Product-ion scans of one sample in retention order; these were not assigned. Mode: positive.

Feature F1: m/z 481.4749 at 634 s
<mz_values>198.186 225.233 226.219 227.222 243.241 281.299 282.281 283.283 284.289 299.307 310.313</mz_values>
<intensity_values>0.15 0.19 0.79 0.16 0.11 0.12 1.00 0.29 0.04 0.18 0.15</intensity_values>

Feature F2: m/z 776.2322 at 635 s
<mz_values>73.048 149.045 184.074 223.063 224.066 266.999 281.051 282.050 285.011 297.081 299.064 300.063 341.019 355.071 356.071 357.066 359.029 360.031 371.102 372.103 429.089 430.091</mz_values>
<intensity_values>0.08 0.10 0.40 0.36 0.09 0.15 0.31 0.09 0.20 0.08 0.40 0.11 0.28 1.00 0.32 0.21 0.28 0.08 0.30 0.13 0.18 0.09</intensity_values>

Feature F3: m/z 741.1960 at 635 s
<mz_values>147.066 149.045 167.055 184.074 207.032 221.085 225.043 239.096 281.052 282.052 299.062 300.062 301.063 326.964 341.018 344.976 355.070 359.030 415.038 416.038 429.088 605.554</mz_values>
<intensity_values>0.24 0.28 0.11 1.00 0.09 0.20 0.16 0.21 0.49 0.19 0.54 0.17 0.11 0.09 0.27 0.11 0.16 0.32 0.24 0.10 0.10 0.08</intensity_values>

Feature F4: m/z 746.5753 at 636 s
<mz_values>73.047 123.118 135.119 147.065 149.046 184.074 185.076 281.057 282.053 283.052 299.061 301.056 343.019 361.030 362.027 575.507 576.506 603.538 605.550 606.550 709.391 744.590</mz_values>
<intensity_values>0.02 0.02 0.02 0.02 0.03 1.00 0.06 0.03 0.04 0.04 0.04 0.02 0.02 0.03 0.02 0.10 0.05 0.02 0.24 0.12 0.03 0.07</intensity_values>

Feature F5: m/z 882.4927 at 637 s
<mz_values>104.107 217.105 283.018 284.000 303.987 305.982 306.979 307.985 341.308 577.527 603.534 604.535 625.517 627.528 628.533 880.479 882.493</mz_values>
<intensity_values>0.04 0.04 0.13 0.04 0.08 1.00 0.12 0.10 0.03 0.02 0.05 0.02 0.02 0.04 0.02 0.03 0.46</intensity_values>

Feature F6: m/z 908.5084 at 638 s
<mz_values>104.110 209.077 283.020 305.982 306.982 307.986 629.545 649.521 782.561 906.528 908.514</mz_values>
<intensity_values>0.06 0.05 0.34 1.00 0.16 0.04 0.06 0.08 0.05 0.06 0.52</intensity_values>

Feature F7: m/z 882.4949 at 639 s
<mz_values>104.108 184.075 217.107 283.019 284.021 289.990 303.986 305.982 306.983 307.981 504.352 603.536 627.529 880.491 882.491</mz_values>
<intensity_values>0.07 0.04 0.07 0.32 0.02 0.03 0.05 1.00 0.20 0.04 0.03 0.04 0.06 0.04 0.51</intensity_values>

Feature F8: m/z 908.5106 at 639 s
<mz_values>184.076 283.019 284.000 303.985 305.981 306.983 307.982 341.298 627.548 649.517 908.508</mz_values>
<intensity_values>0.05 0.32 0.08 0.08 1.00 0.15 0.07 0.05 0.06 0.07 0.56</intensity_values>

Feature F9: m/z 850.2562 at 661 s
<mz_values>223.065 224.063 267.000 281.052 282.052 285.011 297.081 299.062 341.018 342.020 355.071 356.072 357.069 359.029 360.028 371.101 372.103 373.099 429.089 430.088 431.088 445.119</mz_values>
<intensity_values>0.21 0.05 0.08 0.21 0.07 0.12 0.09 0.22 0.18 0.05 1.00 0.30 0.18 0.19 0.08 0.38 0.16 0.07 0.22 0.12 0.07 0.10</intensity_values>

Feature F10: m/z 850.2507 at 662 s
<mz_values>149.045 223.064 266.999 281.051 285.012 297.083 299.063 300.065 341.018 342.018 355.071 356.072 357.070 359.030 360.029 371.102 372.103 373.097 429.089 430.088 431.088 445.120</mz_values>
<intensity_values>0.05 0.21 0.11 0.19 0.12 0.09 0.22 0.05 0.18 0.05 1.00 0.37 0.17 0.22 0.07 0.35 0.12 0.09 0.24 0.11 0.05 0.08</intensity_values>

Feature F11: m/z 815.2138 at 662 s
<mz_values>147.066 149.045 167.056 184.074 207.033 221.085 222.089 225.045 239.095 267.001 281.052 285.011 299.063 300.061 341.018 355.070 356.071 357.069 359.031 400.984 415.036 429.088</mz_values>
<intensity_values>0.15 0.22 0.12 0.24 0.09 0.40 0.08 0.10 0.27 0.13 0.33 0.16 0.41 0.08 0.19 1.00 0.34 0.17 0.13 0.08 0.16 0.07</intensity_values>

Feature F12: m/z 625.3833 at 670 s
<mz_values>393.971 455.986 475.994 477.989 540.007 541.009 558.016 622.029 623.032</mz_values>
<intensity_values>0.02 0.02 0.03 0.05 0.13 0.02 0.04 1.00 0.25</intensity_values>

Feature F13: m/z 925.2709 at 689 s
<mz_values>223.065 266.998 281.050 285.011 297.084 299.063 300.064 341.018 342.018 355.071 356.071 357.070 359.028 371.102 372.103 373.099 429.089 430.090 431.088 445.119 446.120 447.118</mz_values>
<intensity_values>0.16 0.11 0.14 0.13 0.08 0.21 0.07 0.17 0.06 1.00 0.33 0.17 0.19 0.42 0.16 0.13 0.38 0.16 0.11 0.18 0.06 0.07</intensity_values>

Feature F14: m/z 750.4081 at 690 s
<mz_values>148.997 575.499 709.380 710.384 711.379 712.381 713.386</mz_values>
<intensity_values>0.04 0.04 1.00 0.47 0.57 0.18 0.08</intensity_values>

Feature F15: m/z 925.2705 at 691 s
<mz_values>223.065 225.045 267.000 281.053 285.010 297.082 299.064 300.063 341.019 342.020 355.071 356.071 357.069 359.030 360.029 371.103 372.102 373.099 429.089 430.092 431.087 445.121</mz_values>
<intensity_values>0.19 0.06 0.10 0.15 0.13 0.08 0.25 0.07 0.19 0.06 1.00 0.35 0.19 0.23 0.08 0.49 0.15 0.10 0.30 0.12 0.08 0.15</intensity_values>

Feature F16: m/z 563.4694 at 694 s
<mz_values>111.045 123.041 153.055 177.090 181.051 181.124 191.104 209.118 210.120 221.114 237.112 238.115 265.186 282.280 283.281 293.178 310.309 327.336 341.132 560.520 561.398</mz_values>
<intensity_values>0.03 0.02 0.07 0.03 0.11 0.03 0.06 1.00 0.15 0.02 0.69 0.10 0.03 0.07 0.03 0.04 0.08 0.04 0.02 0.03 0.10</intensity_values>

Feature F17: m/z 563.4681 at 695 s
<mz_values>153.053 158.965 181.047 191.108 209.118 210.122 219.100 237.113 238.116 282.284 293.178 299.304 310.308 311.315 560.519 561.339 561.394 561.510</mz_values>
<intensity_values>0.06 0.04 0.06 0.14 1.00 0.23 0.04 0.92 0.08 0.10 0.07 0.04 0.16 0.04 0.06 0.05 0.16 0.04</intensity_values>

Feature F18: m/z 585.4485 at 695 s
<mz_values>280.263 297.136 529.386 530.377 585.448</mz_values>
<intensity_values>0.05 0.03 0.06 0.05 1.00</intensity_values>

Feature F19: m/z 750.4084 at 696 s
<mz_values>693.340 709.381 710.384 711.380 712.380 713.386</mz_values>
<intensity_values>0.03 1.00 0.47 0.45 0.17 0.03</intensity_values>

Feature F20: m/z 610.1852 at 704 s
<mz_values>73.047 147.066 149.046 167.058 221.085 222.084 225.047 239.097 267.001 268.002 281.052 285.011 286.013 299.062 300.064 344.977 355.070 356.070 357.069 400.983 415.039 418.992</mz_values>
<intensity_values>0.17 0.18 0.23 0.10 0.33 0.09 0.06 0.34 0.29 0.07 0.29 0.42 0.11 0.34 0.07 0.06 1.00 0.41 0.19 0.23 0.08 0.08</intensity_values>

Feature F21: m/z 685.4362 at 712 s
<mz_values>685.436</mz_values>
<intensity_values>1.00</intensity_values>

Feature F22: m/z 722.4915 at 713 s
<mz_values>439.205 495.267 496.270 551.330 552.333 607.391 608.394 663.453 664.456 685.436 686.440 687.443</mz_values>
<intensity_values>0.02 0.10 0.02 0.10 0.04 0.09 0.04 0.06 0.03 1.00 0.29 0.02</intensity_values>

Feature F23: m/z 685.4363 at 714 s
<mz_values>685.436</mz_values>
<intensity_values>1.00</intensity_values>

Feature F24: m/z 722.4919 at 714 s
<mz_values>495.267 496.271 551.329 552.330 607.392 608.398 663.454 664.454 685.436 686.440</mz_values>
<intensity_values>0.10 0.03 0.11 0.04 0.12 0.05 0.06 0.03 1.00 0.28</intensity_values>

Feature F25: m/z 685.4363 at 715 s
<mz_values>685.436</mz_values>
<intensity_values>1.00</intensity_values>

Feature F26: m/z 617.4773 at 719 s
<mz_values>80.948 197.078 289.945 331.957 333.953 351.963 354.937 393.974 395.962 413.973 415.969 455.998 456.986 475.996 477.987 520.003 540.006 558.020 559.519 560.523 561.529 615.443</mz_values>
<intensity_values>0.03 0.03 0.03 0.06 0.03 0.03 0.03 0.09 0.04 0.08 0.08 0.06 0.03 0.10 0.18 0.04 0.30 0.13 1.00 0.40 0.09 0.06</intensity_values>

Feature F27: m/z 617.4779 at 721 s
<mz_values>123.044 125.996 247.930 331.957 353.960 373.967 393.976 413.973 415.967 455.983 457.986 475.999 477.990 540.010 558.017 559.519 560.523 561.522 615.531 615.573</mz_values>
<intensity_values>0.06 0.03 0.03 0.08 0.05 0.05 0.07 0.07 0.05 0.09 0.05 0.11 0.19 0.50 0.19 1.00 0.38 0.05 0.04 0.07</intensity_values>

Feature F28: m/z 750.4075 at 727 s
<mz_values>709.382 710.384 711.385 712.380</mz_values>
<intensity_values>1.00 0.68 0.59 0.23</intensity_values>

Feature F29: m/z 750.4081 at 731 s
<mz_values>709.381 710.380 711.378 712.381</mz_values>
<intensity_values>1.00 0.29 0.68 0.28</intensity_values>

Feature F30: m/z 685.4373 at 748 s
<mz_values>197.082 685.440</mz_values>
<intensity_values>0.04 1.00</intensity_values>

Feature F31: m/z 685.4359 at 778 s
<mz_values>181.088 683.445 685.441</mz_values>
<intensity_values>0.04 0.06 1.00</intensity_values>

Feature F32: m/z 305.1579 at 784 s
<mz_values>80.948 167.993 169.000 303.142 305.159</mz_values>
<intensity_values>0.09 0.05 0.05 0.13 1.00</intensity_values>

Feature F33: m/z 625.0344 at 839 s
<mz_values>393.971 455.990 475.995 477.990 540.007 558.018 622.029 623.032</mz_values>
<intensity_values>0.03 0.02 0.02 0.04 0.11 0.04 1.00 0.18</intensity_values>

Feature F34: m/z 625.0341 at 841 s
<mz_values>393.972 455.989 475.995 477.990 540.007 558.017 622.029 623.032</mz_values>
<intensity_values>0.02 0.02 0.02 0.04 0.11 0.04 1.00 0.18</intensity_values>

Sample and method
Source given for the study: food metagenome
MS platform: maXis
Preparation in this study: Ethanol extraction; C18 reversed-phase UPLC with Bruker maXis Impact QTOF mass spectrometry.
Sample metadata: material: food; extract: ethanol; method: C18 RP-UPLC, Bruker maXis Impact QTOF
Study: ONR - Human Diet - QTOF
Tags: food
